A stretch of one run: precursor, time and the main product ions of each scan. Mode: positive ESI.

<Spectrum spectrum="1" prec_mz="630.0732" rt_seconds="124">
<mz>178.046 179.051 196.058 208.056 240.020 389.093 409.051 415.066 416.069 435.071 435.118 453.035 454.036 482.970</mz>
<intensity>56 22 64 23 57 30 19 100 25 33 18 23 29 28</intensity>
</Spectrum>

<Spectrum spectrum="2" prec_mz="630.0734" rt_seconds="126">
<mz>178.047 196.057 238.060 240.021 251.986 389.089 409.039 415.064 416.068 417.059 482.977 499.973 500.987 532.294</mz>
<intensity>60 100 11 47 13 15 12 39 32 21 30 15 14 12</intensity>
</Spectrum>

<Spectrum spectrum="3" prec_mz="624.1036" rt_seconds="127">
<mz>178.045 208.025 226.035 234.005 252.013 367.051 385.063 386.067 403.075 429.053 447.063 477.982 539.996 622.018</mz>
<intensity>7 7 6 5 7 7 24 6 10 12 17 8 16 100</intensity>
</Spectrum>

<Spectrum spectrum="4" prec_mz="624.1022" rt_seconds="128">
<mz>190.015 196.057 208.025 252.013 270.025 367.054 385.063 386.070 393.963 403.076 429.052 447.062 539.998 622.018</mz>
<intensity>6 6 5 7 8 5 23 6 6 9 9 10 14 100</intensity>
</Spectrum>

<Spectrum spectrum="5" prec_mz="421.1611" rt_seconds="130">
<mz>136.036 145.028 145.062 173.094 178.047 188.065 196.057 197.061 224.088 226.068 229.061 230.038 403.157 421.159</mz>
<intensity>55 21 27 31 43 48 42 27 46 33 29 34 29 100</intensity>
</Spectrum>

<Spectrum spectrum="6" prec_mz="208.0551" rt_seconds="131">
<mz>116.047 134.057 136.026 144.041 148.034 150.021 162.052 163.056 163.121 164.101 168.093 182.076 192.095 193.101</mz>
<intensity>28 21 7 43 8 5 100 29 6 8 5 5 7 5</intensity>
</Spectrum>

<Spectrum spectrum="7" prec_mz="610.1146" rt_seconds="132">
<mz>178.049 196.056 218.038 222.080 227.102 253.978 345.098 347.073 363.107 371.079 387.093 389.085 415.065 416.064</mz>
<intensity>9 12 34 9 8 8 15 11 15 21 10 23 100 20</intensity>
</Spectrum>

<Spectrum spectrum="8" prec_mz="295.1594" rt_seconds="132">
<mz>121.076 133.071 135.029 136.074 149.102 178.046 195.109 205.989 212.066 226.038 237.122 238.121 258.073 295.161</mz>
<intensity>40 35 60 34 47 37 96 63 36 44 99 32 87 100</intensity>
</Spectrum>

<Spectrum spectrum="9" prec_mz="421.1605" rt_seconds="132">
<mz>158.093 164.071 166.084 173.092 178.047 188.066 196.054 206.079 224.089 226.070 226.104 230.039 347.118 421.159</mz>
<intensity>25 24 21 35 38 28 39 24 26 31 36 28 21 100</intensity>
</Spectrum>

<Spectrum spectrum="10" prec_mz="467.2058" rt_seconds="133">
<mz>120.078 140.069 168.063 178.046 196.059 203.099 208.023 226.122 231.093 237.122 276.040 341.078 429.065 465.191</mz>
<intensity>52 30 29 36 49 100 31 19 52 38 19 25 19 21</intensity>
</Spectrum>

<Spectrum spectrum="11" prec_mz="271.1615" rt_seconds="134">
<mz>108.081 135.088 136.039 136.074 152.065 154.084 169.070 174.059 183.060 184.072 206.107 253.150 255.109 271.161</mz>
<intensity>14 15 17 19 16 14 14 16 14 15 14 14 19 100</intensity>
</Spectrum>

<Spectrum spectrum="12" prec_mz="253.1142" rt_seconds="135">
<mz>108.042 112.039 136.037 140.029 148.039 162.054 176.027 178.047 190.048 196.056 208.025 208.059 218.041 236.052</mz>
<intensity>36 16 98 15 17 25 16 100 24 53 17 39 52 15</intensity>
</Spectrum>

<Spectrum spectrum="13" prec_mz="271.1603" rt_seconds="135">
<mz>101.054 108.045 120.078 131.053 136.075 154.084 156.076 166.094 167.081 169.072 211.123 227.113 256.112 271.160</mz>
<intensity>14 13 18 11 19 18 12 11 14 13 12 11 15 100</intensity>
</Spectrum>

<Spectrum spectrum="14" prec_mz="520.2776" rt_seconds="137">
<mz>120.061 129.062 129.099 161.093 171.073 178.049 185.163 196.060 205.101 251.146 270.141 288.151 327.225 350.212</mz>
<intensity>35 36 43 44 48 57 28 73 28 37 100 30 43 28</intensity>
</Spectrum>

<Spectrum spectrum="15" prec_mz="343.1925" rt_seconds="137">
<mz>136.037 141.100 148.039 166.049 178.044 188.074 196.058 198.110 226.039 263.075 279.082 307.069 325.079 343.192</mz>
<intensity>38 22 100 90 21 21 50 23 27 23 26 53 29 91</intensity>
</Spectrum>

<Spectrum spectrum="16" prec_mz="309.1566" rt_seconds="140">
<mz>108.045 129.026 134.062 136.040 151.037 154.050 178.048 181.049 190.016 205.989 225.074 231.064 260.068 275.091</mz>
<intensity>25 45 22 22 26 24 30 57 26 31 40 37 35 100</intensity>
</Spectrum>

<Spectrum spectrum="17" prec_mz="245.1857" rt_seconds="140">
<mz>123.040 132.099 154.060 158.097 169.079 170.060 171.060 182.096 197.071 198.072 215.080 216.086 226.084 227.086</mz>
<intensity>22 27 22 19 19 31 20 20 100 53 87 21 18 19</intensity>
</Spectrum>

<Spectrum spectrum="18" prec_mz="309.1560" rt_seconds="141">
<mz>129.025 136.038 151.037 173.054 178.049 181.050 181.078 224.001 225.076 231.065 242.058 260.069 275.091 276.093</mz>
<intensity>35 35 48 27 31 68 19 20 59 38 20 19 100 21</intensity>
</Spectrum>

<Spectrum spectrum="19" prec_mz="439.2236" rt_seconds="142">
<mz>110.070 132.100 136.043 143.116 178.050 196.060 197.126 199.180 215.135 231.112 232.093 244.115 245.186 246.190</mz>
<intensity>20 20 21 17 25 33 18 18 23 20 17 16 100 17</intensity>
</Spectrum>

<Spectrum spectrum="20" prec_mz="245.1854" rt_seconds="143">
<mz>103.053 142.062 148.075 156.077 158.094 170.060 196.060 197.072 198.071 201.062 208.027 215.081 216.085 227.080</mz>
<intensity>16 15 16 14 14 41 19 100 27 17 21 64 45 17</intensity>
</Spectrum>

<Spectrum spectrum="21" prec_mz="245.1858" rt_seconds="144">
<mz>115.051 118.066 146.021 150.057 170.060 171.061 178.048 186.089 197.069 198.074 199.079 204.191 215.083 226.086</mz>
<intensity>22 18 14 17 32 17 16 15 100 32 19 14 38 14</intensity>
</Spectrum>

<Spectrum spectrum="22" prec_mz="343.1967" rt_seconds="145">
<mz>127.090 138.090 139.089 146.096 148.038 159.068 166.052 178.050 263.083 279.075 307.071 325.080 325.197 343.196</mz>
<intensity>17 19 20 26 60 18 37 21 32 22 77 31 16 100</intensity>
</Spectrum>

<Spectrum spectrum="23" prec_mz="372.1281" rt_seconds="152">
<mz>108.044 146.024 150.058 160.037 164.037 176.067 178.050 190.049 216.066 218.043 230.041 232.059 236.053 242.043</mz>
<intensity>25 35 38 63 29 27 100 31 31 45 25 41 25 36</intensity>
</Spectrum>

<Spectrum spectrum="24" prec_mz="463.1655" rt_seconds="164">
<mz>122.071 123.080 129.100 136.037 136.075 139.033 139.098 143.118 158.093 231.112 232.102 356.109 444.158 463.168</mz>
<intensity>100 56 37 30 44 27 28 36 30 79 30 27 27 82</intensity>
</Spectrum>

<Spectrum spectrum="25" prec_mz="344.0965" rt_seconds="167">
<mz>120.045 129.098 137.027 148.038 153.068 166.049 255.062 265.049 283.064 284.068 300.123 307.071 308.077 325.080</mz>
<intensity>17 14 26 100 15 50 18 30 33 16 14 54 15 32</intensity>
</Spectrum>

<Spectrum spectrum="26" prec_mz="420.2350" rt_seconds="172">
<mz>110.071 129.104 136.077 158.095 188.069 209.138 227.116 231.113 318.127 364.127 382.137 405.127 418.184 420.229</mz>
<intensity>82 40 38 92 34 47 36 100 31 46 45 30 38 32</intensity>
</Spectrum>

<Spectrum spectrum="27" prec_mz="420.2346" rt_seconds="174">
<mz>110.071 129.103 146.056 158.097 188.070 209.138 214.086 230.078 231.115 235.109 253.094 336.128 364.127 418.177</mz>
<intensity>62 29 35 100 23 33 54 56 63 24 40 26 45 36</intensity>
</Spectrum>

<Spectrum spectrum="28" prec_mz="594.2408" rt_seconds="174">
<mz>101.062 136.039 143.071 160.039 161.081 166.049 178.049 185.080 196.059 220.060 231.112 232.109 298.094 316.100</mz>
<intensity>43 43 65 44 44 49 78 47 80 60 61 43 97 100</intensity>
</Spectrum>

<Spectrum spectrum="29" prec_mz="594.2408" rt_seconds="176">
<mz>143.069 154.052 166.050 178.049 196.062 220.061 234.113 243.129 280.079 298.091 299.092 316.104 317.101 592.253</mz>
<intensity>30 54 34 29 81 30 21 21 45 100 46 42 22 22</intensity>
</Spectrum>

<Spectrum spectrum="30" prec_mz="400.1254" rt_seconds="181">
<mz>110.069 136.040 136.073 146.061 174.055 175.126 178.051 192.065 193.064 210.078 216.100 363.092 380.112 383.156</mz>
<intensity>15 19 13 100 17 12 13 52 14 31 13 13 16 13</intensity>
</Spectrum>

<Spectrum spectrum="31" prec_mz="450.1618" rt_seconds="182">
<mz>106.064 134.060 136.039 150.055 151.040 178.050 179.035 182.044 192.066 196.060 210.075 220.061 238.070 400.128</mz>
<intensity>17 22 20 60 28 100 46 48 21 71 24 23 80 19</intensity>
</Spectrum>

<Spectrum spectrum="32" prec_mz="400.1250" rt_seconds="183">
<mz>110.072 114.058 128.049 129.104 136.039 146.061 156.076 159.089 174.056 192.067 196.064 210.075 253.154 309.048</mz>
<intensity>27 19 22 23 72 100 32 23 32 77 24 57 18 29</intensity>
</Spectrum>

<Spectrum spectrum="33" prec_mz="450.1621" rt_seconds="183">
<mz>122.062 134.060 136.039 150.055 151.040 178.050 179.034 182.046 192.066 196.060 210.074 220.059 238.070 280.081</mz>
<intensity>20 40 25 64 24 100 64 56 21 75 22 25 71 21</intensity>
</Spectrum>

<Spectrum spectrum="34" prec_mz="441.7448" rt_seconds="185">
<mz>120.079 129.102 140.072 175.120 188.072 201.124 217.114 232.058 272.172 273.122 369.188 385.200 386.261 440.187</mz>
<intensity>65 100 54 53 69 59 69 60 85 58 61 74 54 74</intensity>
</Spectrum>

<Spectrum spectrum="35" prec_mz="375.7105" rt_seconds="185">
<mz>120.081 121.085 129.103 139.039 146.025 150.052 164.034 176.071 200.142 214.108 233.165 237.107 252.169 357.112</mz>
<intensity>89 29 71 55 39 29 100 35 29 40 66 31 33 35</intensity>
</Spectrum>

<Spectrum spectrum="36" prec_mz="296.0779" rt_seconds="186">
<mz>118.064 120.083 134.059 136.038 136.076 139.087 160.038 165.069 166.057 166.088 180.065 180.101 190.083 199.103</mz>
<intensity>44 40 61 40 42 41 44 34 36 54 37 100 44 35</intensity>
</Spectrum>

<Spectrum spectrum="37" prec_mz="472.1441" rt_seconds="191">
<mz>120.081 136.075 176.074 181.046 182.079 192.065 273.122 276.085 277.071 294.097 337.089 411.062 422.103 438.166</mz>
<intensity>27 28 24 25 22 24 100 23 30 22 43 27 23 24</intensity>
</Spectrum>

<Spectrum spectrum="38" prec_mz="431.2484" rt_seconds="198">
<mz>102.053 120.081 129.101 154.051 157.132 173.127 178.046 183.113 185.127 192.066 393.111 429.133 429.169 429.209</mz>
<intensity>49 67 36 48 67 36 36 100 37 39 44 36 42 43</intensity>
</Spectrum>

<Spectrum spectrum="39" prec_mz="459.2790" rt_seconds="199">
<mz>103.051 118.087 136.078 157.134 183.113 185.165 201.124 213.162 229.118 230.124 279.129 440.176 442.125 457.237</mz>
<intensity>24 25 47 20 71 100 28 26 70 21 21 20 21 23</intensity>
</Spectrum>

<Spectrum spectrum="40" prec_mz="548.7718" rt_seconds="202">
<mz>120.081 129.103 136.076 137.077 167.082 185.128 191.116 218.112 219.115 235.144 332.193 343.117 355.204 534.153</mz>
<intensity>33 33 100 23 20 23 23 32 25 58 22 22 19 21</intensity>
</Spectrum>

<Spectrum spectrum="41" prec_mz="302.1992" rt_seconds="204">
<mz>112.075 132.040 142.085 143.119 144.120 160.075 184.132 186.132 194.130 216.067 242.089 266.181 286.065 287.086</mz>
<intensity>19 19 20 100 19 19 19 25 19 18 22 22 20 35</intensity>
</Spectrum>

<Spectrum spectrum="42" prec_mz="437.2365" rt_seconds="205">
<mz>110.071 120.080 129.103 141.102 180.100 186.093 199.109 209.103 227.114 231.114 237.130 249.123 293.150 437.236</mz>
<intensity>11 6 7 5 5 5 5 5 12 5 5 8 9 100</intensity>
</Spectrum>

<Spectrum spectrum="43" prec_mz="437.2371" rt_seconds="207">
<mz>120.080 129.100 136.076 178.055 181.097 208.113 209.099 227.113 251.083 259.105 278.112 286.145 293.151 437.237</mz>
<intensity>19 10 10 11 9 10 12 15 12 9 9 10 20 100</intensity>
</Spectrum>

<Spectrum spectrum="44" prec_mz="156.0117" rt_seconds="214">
<mz>92.048 94.002 95.051 95.076 103.054 108.044 109.048 110.977 124.988 128.934 136.043 137.040 140.022 154.115</mz>
<intensity>9 15 15 8 11 100 20 8 10 11 43 24 12 13</intensity>
</Spectrum>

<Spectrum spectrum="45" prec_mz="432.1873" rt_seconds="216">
<mz>113.059 120.082 129.103 136.038 136.078 143.071 148.039 154.048 155.068 160.039 178.050 185.080 232.061 254.103</mz>
<intensity>68 44 47 70 42 86 38 53 42 100 58 60 43 55</intensity>
</Spectrum>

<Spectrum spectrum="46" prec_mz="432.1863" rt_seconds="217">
<mz>97.028 113.061 136.040 141.066 143.070 154.049 160.039 178.051 185.080 196.062 232.058 255.113 275.129 375.134</mz>
<intensity>54 32 54 31 87 48 100 44 72 38 34 33 40 38</intensity>
</Spectrum>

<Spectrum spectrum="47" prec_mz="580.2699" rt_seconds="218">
<mz>110.071 120.081 169.060 186.087 231.112 267.109 287.152 294.158 297.119 303.178 304.182 450.246 451.246 580.273</mz>
<intensity>46 51 41 58 47 40 36 36 100 56 35 64 32 34</intensity>
</Spectrum>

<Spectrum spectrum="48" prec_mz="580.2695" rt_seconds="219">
<mz>110.071 120.081 169.061 231.114 249.100 257.140 269.126 294.161 297.120 298.122 303.179 450.248 451.258 580.268</mz>
<intensity>52 58 32 47 31 27 31 33 100 27 37 48 32 39</intensity>
</Spectrum>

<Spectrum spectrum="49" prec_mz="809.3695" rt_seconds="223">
<mz>216.098 231.100 237.123 244.093 245.097 312.154 343.162 378.168 426.198 444.211 467.213 555.242 573.252 809.369</mz>
<intensity>31 24 34 100 16 16 69 16 26 27 14 31 27 15</intensity>
</Spectrum>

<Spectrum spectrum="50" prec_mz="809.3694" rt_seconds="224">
<mz>216.097 231.100 237.123 244.094 312.155 330.165 343.161 426.201 444.212 445.206 467.212 555.243 573.253 809.371</mz>
<intensity>21 26 25 100 13 14 62 21 26 17 14 17 19 16</intensity>
</Spectrum>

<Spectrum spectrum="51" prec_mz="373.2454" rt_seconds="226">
<mz>120.081 129.100 132.102 143.118 157.133 171.112 185.128 186.132 189.123 214.106 229.153 312.193 313.200 335.103</mz>
<intensity>7 8 22 29 100 14 27 6 32 8 9 8 6 13</intensity>
</Spectrum>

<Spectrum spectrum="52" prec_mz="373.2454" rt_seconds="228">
<mz>132.101 143.117 157.134 185.129 189.124 214.109 229.152 307.109 308.100 335.102 336.105 353.113 354.117 355.132</mz>
<intensity>40 28 100 29 22 25 11 16 11 77 16 41 11 13</intensity>
</Spectrum>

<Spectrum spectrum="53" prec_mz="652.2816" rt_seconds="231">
<mz>97.028 113.061 129.102 143.070 154.049 155.068 160.039 185.080 203.092 254.104 298.090 313.118 649.336 650.333</mz>
<intensity>35 27 38 56 35 45 41 35 40 100 27 29 39 31</intensity>
</Spectrum>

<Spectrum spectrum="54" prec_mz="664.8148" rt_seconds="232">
<mz>104.052 140.067 164.072 169.097 183.146 185.164 189.121 197.125 219.081 229.155 247.071 273.122 490.177 663.237</mz>
<intensity>34 33 34 36 28 31 30 30 31 100 35 38 28 28</intensity>
</Spectrum>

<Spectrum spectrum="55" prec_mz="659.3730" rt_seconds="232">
<mz>157.133 185.129 216.099 256.164 270.110 287.136 288.137 330.179 341.147 358.172 359.178 426.235 453.244 471.254</mz>
<intensity>13 13 80 21 13 100 19 15 14 77 20 13 13 33</intensity>
</Spectrum>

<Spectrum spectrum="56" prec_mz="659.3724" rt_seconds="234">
<mz>105.066 157.133 185.128 189.123 216.098 273.126 287.136 288.142 323.138 341.145 358.173 359.177 443.276 471.259</mz>
<intensity>14 14 19 15 94 28 100 19 16 17 57 15 15 19</intensity>
</Spectrum>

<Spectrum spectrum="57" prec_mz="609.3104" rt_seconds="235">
<mz>120.079 123.042 136.075 166.089 201.121 203.107 221.125 229.155 253.082 259.108 329.107 356.128 592.187 609.311</mz>
<intensity>2 4 3 3 3 2 2 2 2 2 2 2 2 100</intensity>
</Spectrum>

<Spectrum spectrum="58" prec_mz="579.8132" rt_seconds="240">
<mz>110.070 120.079 136.078 199.179 224.090 266.129 321.184 348.165 349.168 358.096 409.189 461.242 483.275 546.112</mz>
<intensity>86 53 36 100 36 35 47 48 43 47 36 37 35 47</intensity>
</Spectrum>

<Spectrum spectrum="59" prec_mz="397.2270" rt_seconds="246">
<mz>120.079 129.102 160.040 173.130 174.131 184.108 209.093 226.118 228.064 244.131 246.078 363.100 364.104 381.109</mz>
<intensity>24 89 21 100 19 14 26 25 66 14 54 42 14 37</intensity>
</Spectrum>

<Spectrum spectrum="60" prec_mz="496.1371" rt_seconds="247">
<mz>136.039 162.055 180.066 181.068 281.055 283.060 284.116 299.066 300.072 311.102 312.111 317.077 329.114 330.123</mz>
<intensity>9 53 100 9 16 12 8 57 11 25 19 42 47 40</intensity>
</Spectrum>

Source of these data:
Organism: Homo sapiens
MS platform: maXis
Study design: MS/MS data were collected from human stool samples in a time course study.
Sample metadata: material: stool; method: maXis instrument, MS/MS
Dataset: Human Stool Study from Human Stool
Tags: Human, Time Course, Stool
